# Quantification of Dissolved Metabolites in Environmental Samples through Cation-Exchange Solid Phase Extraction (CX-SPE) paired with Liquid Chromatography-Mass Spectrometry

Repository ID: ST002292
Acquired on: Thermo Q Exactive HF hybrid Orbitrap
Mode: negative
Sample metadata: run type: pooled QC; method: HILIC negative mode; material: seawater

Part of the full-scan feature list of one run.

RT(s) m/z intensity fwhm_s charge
1033 124.059 3.9e4 4 -
1033 92.013 3.8e4 12 -
1033 174.042 3.8e4 24 -
1033 253.085 3.7e4 50 -
1033 149.071 3.7e4 8 -
1033 153.066 3.7e4 13 -
1033 188.083 3.7e4 29 -
1033 223.074 3.6e4 13 -
1034 147.030 7.9e4 11 -
1034 181.073 4.3e4 23 -
1034 169.834 3.8e4 65 -
1034 164.057 3.8e4 29 -
1034 93.028 3.7e4 21 -
1034 262.908 3.5e4 65 -
1035 212.133 5.7e4 51 -
1036 89.013 1.4e5 9 -
1036 144.020 3.8e4 43 -
1040 176.065 4.3e4 42 -
1040 257.116 4.1e4 49 -
1041 258.922 6.3e4 160 -
1042 61.002 2.1e5 10 -
1042 61.006 5.1e4 25 -
1042 206.163 4.3e4 83 -
1042 227.501 3.7e4 50 -
1043 61.010 4.1e4 17 -
1047 115.039 8.9e4 208 -
1048 61.017 6.7e4 6 -
1049 141.000 1.1e5 61 -
1049 209.009 9.5e4 11 -
1049 61.027 5.2e4 13 -
1050 163.070 3.9e4 20 -
1050 187.082 3.9e4 20 -
1050 124.014 3.7e4 34 -
1052 61.017 9.3e4 10 -
1053 157.086 3.6e4 70 -
1054 145.983 4.0e4 70 -
1054 235.122 3.5e4 46 -
1055 227.105 3.9e4 36 -
1058 157.011 5.9e4 23 -
1058 148.113 3.9e4 98 -
1059 269.116 4.0e4 21 -
1059 186.067 4.0e4 8 -
1060 119.048 3.9e4 41 -
1060 267.101 3.6e4 52 -
1063 125.899 6.2e4 17 -
1063 212.130 5.3e4 25 -
1063 170.997 4.1e4 19 -
1064 61.005 4.2e4 8 -
1065 126.019 4.0e4 99 -
1068 61.017 9.7e4 8 -
1068 320.896 8.3e4 171 -
1068 61.027 6.6e4 13 -
1068 61.009 5.9e4 36 -
1068 246.100 5.1e4 37 -
1068 189.041 4.9e4 45 -
1068 206.068 4.0e4 62 -
1068 89.014 1.2e5 52 -
1069 187.074 3.7e4 42 -
1070 164.057 4.8e4 45 -
1070 201.089 4.1e4 51 -
1070 112.051 3.7e4 32 -
1071 61.036 6.2e4 14 -
1071 61.027 4.8e4 8 -
1071 158.016 3.9e4 20 -
1072 220.936 5.5e4 138 -
1072 426.861 3.9e4 11 -
1072 93.017 3.6e4 38 -
1073 61.010 5.0e4 45 -
1074 157.011 5.0e4 11 -
1076 61.115 1.8e5 46 -
1078 110.939 9.5e4 41 -
1078 139.014 4.0e4 11 -
1079 76.003 1.5e5 4 -
1079 120.019 1.3e5 18 -
1079 94.004 1.2e5 15 -
1079 129.030 1.0e5 173 -
1079 162.078 9.4e4 16 -
1079 117.020 9.4e4 5 -
1079 177.041 7.2e4 4 -
1079 141.030 6.3e4 9 -
1079 118.004 4.8e4 13 -
1079 124.014 3.9e4 16 -
1079 149.071 3.6e4 16 -
1080 61.001 1.6e5 5 -
1081 61.017 8.2e4 7 -
1084 61.005 4.5e4 7 -
1085 253.085 3.9e4 27 -
1085 170.072 3.6e4 49 -
1088 212.131 4.6e4 9 -
1089 61.027 6.2e4 30 -
1090 198.954 1.1e5 186 -
1090 298.914 6.1e4 31 -
1091 61.017 1.0e5 18 -
1092 91.021 9.5e4 501 -
1093 212.133 5.6e4 80 -
1093 139.975 3.7e4 92 -
1093 82.960 3.6e4 43 -
1094 281.249 7.0e4 32 -
1095 61.002 1.5e5 10 -
1095 61.027 5.7e4 7 -
